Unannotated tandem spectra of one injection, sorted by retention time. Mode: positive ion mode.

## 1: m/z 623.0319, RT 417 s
289.9297 7
291.9244 4
331.9419 9
351.9487 7
353.9464 4
373.9538 4
393.9632 18
413.9680 10
415.9650 13
455.9825 16
457.9793 6
475.9908 15
477.9841 30
540.0036 81
541.0068 9
558.0161 26
623.0316 100

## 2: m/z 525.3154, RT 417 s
105.0369 8
109.0342 5
119.0571 5
133.0745 4
137.0742 4
151.0515 4
159.0908 4
171.0136 4
173.0271 4
179.1226 5
183.0952 4
184.0512 6
209.0936 13
258.1703 12
270.1479 6
339.1781 44
340.1855 24
415.2428 5
433.2547 11
522.3587 4
523.3125 9
525.3161 100

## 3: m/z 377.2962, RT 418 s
109.0321 5
123.0509 28
179.1202 100
180.1230 12
321.2296 18
359.2859 6
377.2962 54

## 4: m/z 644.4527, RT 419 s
104.0749 38
105.0776 2
132.0732 12
133.0761 2
262.2372 2
264.2531 19
265.2549 3
280.2493 8
325.2031 2
341.1983 4
500.4772 3
501.4822 2
502.4959 21
503.4982 7
518.4880 3
520.5059 21
521.5093 8
522.5151 2
641.4073 2
641.5563 4
644.4528 100

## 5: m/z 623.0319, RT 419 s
289.9297 5
291.9254 4
331.9443 10
351.9506 7
373.9539 4
393.9617 21
395.9614 4
413.9700 12
415.9645 11
455.9814 16
457.9792 6
475.9892 19
477.9843 32
478.9859 4
540.0031 90
541.0073 9
558.0143 29
559.0198 5
623.0313 100

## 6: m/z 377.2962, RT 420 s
95.0516 4
107.0545 4
109.0330 5
109.0694 4
119.0548 3
121.0711 5
123.0510 74
124.0543 8
133.0724 4
135.0524 5
135.0887 4
137.0688 7
147.0911 5
161.1083 4
179.1202 29
180.1236 4
303.2194 8
321.2309 75
322.2338 11
331.2870 3
359.2835 10
377.2958 100

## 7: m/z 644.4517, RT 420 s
104.0747 39
121.0719 4
132.0735 16
135.0881 4
262.2376 5
264.2530 52
265.2540 10
280.2487 17
325.2023 6
341.1983 11
500.4813 11
502.4947 64
503.4984 21
518.4881 9
519.4932 4
520.5048 68
521.5090 21
522.5149 6
641.4166 6
641.5560 10
642.4207 4
644.4532 100

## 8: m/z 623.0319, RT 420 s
289.9312 4
331.9432 9
351.9500 6
393.9629 16
395.9583 4
413.9701 8
415.9667 12
455.9816 15
457.9776 5
475.9901 17
477.9845 29
540.0040 77
541.0068 10
558.0150 28
559.0177 4
623.0311 100

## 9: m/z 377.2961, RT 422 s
95.0507 5
107.0554 5
109.0339 9
121.0716 11
123.0508 91
124.0553 6
133.0728 5
135.0511 8
135.0898 5
137.0683 5
147.0907 5
159.0891 5
179.1193 64
180.1233 7
193.1372 6
303.2206 11
311.1791 4
321.2309 73
322.2342 11
335.2473 4
359.2876 10
377.2955 100

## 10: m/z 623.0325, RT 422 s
289.9300 5
331.9411 7
351.9502 5
393.9625 15
413.9699 9
415.9665 10
455.9811 13
457.9801 4
475.9896 14
477.9850 29
540.0037 76
541.0062 9
558.0148 24
623.0321 100

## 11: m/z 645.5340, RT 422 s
104.0748 13
256.2478 5
262.2365 13
264.2525 77
265.2578 15
280.2490 27
281.2543 6
282.2664 5
341.1971 18
342.1990 5
500.4803 14
501.4825 5
502.4951 100
503.4968 39
504.5039 6
518.4913 17
520.5053 91
521.5084 40
522.5136 10
627.5238 5
642.4217 6
643.4272 15

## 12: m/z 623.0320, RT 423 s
289.9298 5
290.9132 4
311.9357 4
331.9429 9
351.9487 6
393.9622 16
413.9697 11
415.9655 10
455.9821 14
457.9774 5
475.9897 17
477.9845 29
540.0027 78
541.0067 7
558.0152 27
623.0323 100

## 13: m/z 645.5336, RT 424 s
104.0740 6
121.0703 5
262.2368 12
264.2530 82
265.2573 15
280.2495 31
325.2029 9
341.1972 20
342.2014 6
500.4817 17
501.4813 6
502.4936 100
503.5003 44
504.5021 9
518.4927 13
520.5058 99
521.5076 45
522.5134 12
627.5221 6
643.4051 11
643.4373 11
643.4734 11

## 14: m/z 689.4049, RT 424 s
317.1635 5
327.1842 5
339.1829 26
340.1881 6
341.1967 20
355.1781 34
356.1805 11
357.1929 27
358.1954 6
359.2159 7
369.1578 8
369.1984 7
369.2889 4
371.1745 25
371.2112 6
372.1779 9
373.1891 54
374.1960 8
375.2036 8
387.1721 11
687.3923 30
689.4050 100

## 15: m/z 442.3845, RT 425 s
84.9931 72
85.9961 3
144.0754 12
281.2688 4
383.3076 20
384.3126 4
440.3088 3
442.3838 100

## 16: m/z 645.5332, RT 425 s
104.0769 5
107.0533 5
121.0717 6
135.0891 5
262.2378 14
264.2531 84
265.2546 17
280.2495 36
341.1985 16
342.2074 6
500.4782 15
501.4839 6
502.4946 98
503.4987 43
518.4891 15
519.4985 6
520.5054 100
521.5076 37
522.5168 13
627.5203 5
642.4199 5
643.4290 12

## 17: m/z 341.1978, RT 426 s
83.0496 4
95.0499 4
105.0378 8
107.0532 8
121.0716 10
131.0567 7
133.0724 6
145.0762 5
145.9440 6
149.0707 11
159.0887 4
161.0735 8
169.0761 6
175.1221 6
177.1407 6
181.9676 8
199.9773 7
227.1633 5
264.2516 5
283.1917 5
285.2071 7
341.1988 100

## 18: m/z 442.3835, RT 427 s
84.9935 76
105.0396 8
109.0697 8
119.0540 6
121.0717 7
131.0578 5
133.0730 8
135.0897 5
141.0402 5
144.0739 13
145.0742 11
163.0852 6
171.0972 6
225.1113 7
237.1454 5
276.1613 4
373.1980 6
379.3279 5
383.3055 26
384.3084 12
385.3162 5
442.3829 100

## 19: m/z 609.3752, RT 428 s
259.1509 30
297.1699 6
339.1849 4
355.1777 81
356.1817 19
357.1936 100
358.1982 28
373.1893 5
607.4032 5

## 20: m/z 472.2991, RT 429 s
102.0586 4
104.0745 4
311.2837 9
312.2834 8
315.2155 4
368.3479 5
369.3458 15
370.3495 6
375.2390 3
412.2743 72
413.2805 18
469.3240 4
469.4363 12
470.4422 6
472.2987 100

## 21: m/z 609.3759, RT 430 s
259.1522 50
260.1545 8
275.1474 5
325.2094 4
339.1850 8
341.1974 4
355.1786 55
356.1819 16
357.1949 100
358.1997 28
373.1918 5
547.2337 4
607.2491 7
607.3605 5
607.3997 8
609.3753 9

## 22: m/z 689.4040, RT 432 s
311.1504 7
317.1623 21
339.1482 10
339.1823 19
341.1605 7
341.1967 15
343.2135 69
354.1673 7
355.1780 100
356.1821 23
357.1933 46
358.1953 10
359.2078 17
369.1949 8
371.1725 35
372.1785 10
373.1897 50
374.1939 8
387.1723 10
686.4088 14
687.3919 41
689.4064 59

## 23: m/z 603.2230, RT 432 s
482.2059 6
483.2133 10
484.1801 5
488.2192 4
497.1942 6
498.2021 56
499.2085 66
500.2141 24
501.2177 4
516.2137 6
520.2089 8
525.1873 6
526.1959 10
527.2034 72
528.2084 29
529.1909 13
530.1865 7
543.2021 11
544.2095 13
545.2112 5
601.3932 4
603.2227 100

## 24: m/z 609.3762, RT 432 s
91.0206 7
109.0699 6
175.0864 8
259.1504 29
325.2019 7
339.1732 7
340.1921 6
343.1799 8
349.2013 6
355.1780 47
356.1819 22
357.1928 100
358.2007 15
359.1913 6
373.1886 6
501.2186 10
502.2179 7
530.2206 7
606.2390 11
606.3818 6
606.4781 7
607.3924 29

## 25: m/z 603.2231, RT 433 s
471.2107 5
482.2016 6
483.2083 8
497.1948 8
498.2014 68
499.2086 76
500.2132 29
501.2150 6
516.2135 6
520.2042 7
525.1868 5
526.1962 13
527.2050 83
528.2067 37
529.1879 11
530.1883 6
543.2003 10
544.2073 16
545.2081 6
548.2020 5
601.3905 6
603.2238 100

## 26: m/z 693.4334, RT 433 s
317.1609 11
341.1997 9
343.2141 100
344.2155 26
355.1776 28
356.1819 10
357.1933 21
358.1993 7
359.2076 11
371.1698 7
373.1887 13
387.1683 6
389.1863 5
690.4111 9
691.4199 35
693.4340 23

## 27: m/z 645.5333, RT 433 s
262.2375 7
264.2528 40
265.2563 8
280.2490 16
341.1971 8
343.1835 100
344.1865 18
361.1953 36
362.1999 6
500.4780 9
502.4947 48
503.4983 17
518.4908 8
520.5050 43
521.5092 20
522.5182 5
643.4232 10

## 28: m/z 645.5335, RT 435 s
121.0707 5
135.0891 5
262.2375 10
264.2533 66
265.2579 13
280.2486 31
281.2523 5
341.1981 10
343.1831 25
361.1945 7
500.4810 19
501.4805 6
502.4948 100
503.4988 33
504.5016 5
518.4911 15
519.4952 7
520.5057 87
521.5067 35
522.5146 12
642.4216 5
643.4208 17

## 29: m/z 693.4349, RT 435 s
286.1423 4
317.1599 5
325.2005 6
341.1986 6
343.2135 100
344.2171 21
355.1771 35
356.1812 10
357.1934 24
358.1957 5
359.2095 8
360.2129 4
371.1762 11
373.1879 10
374.1922 5
375.2040 4
387.1683 6
391.2000 5
633.3774 6
690.4143 9
691.4197 29
693.4331 16

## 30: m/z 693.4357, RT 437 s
175.0487 7
317.1592 25
339.1822 10
341.1642 10
341.1993 25
343.2144 100
344.2179 25
355.1777 64
356.1817 29
357.1939 66
358.1973 18
359.2097 26
360.2149 12
371.1771 14
373.1892 28
375.2085 9
387.1692 17
389.1841 11
391.2018 8
690.4086 24
691.4208 62
693.4371 36

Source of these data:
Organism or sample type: Sarcophyton glaucum
Instrument: maXis
Sample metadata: extract: dichloromethane-methanol (1:1); latitude and longitude as deposited: 7.21 N, 134.38 E; method: C18 reverse phase, ESI positive, maXis; strain: S. glaucum clade D; setting: Neco Channel; material: soft coral crude extract
Title: Sarcophyton coral samples from Palau
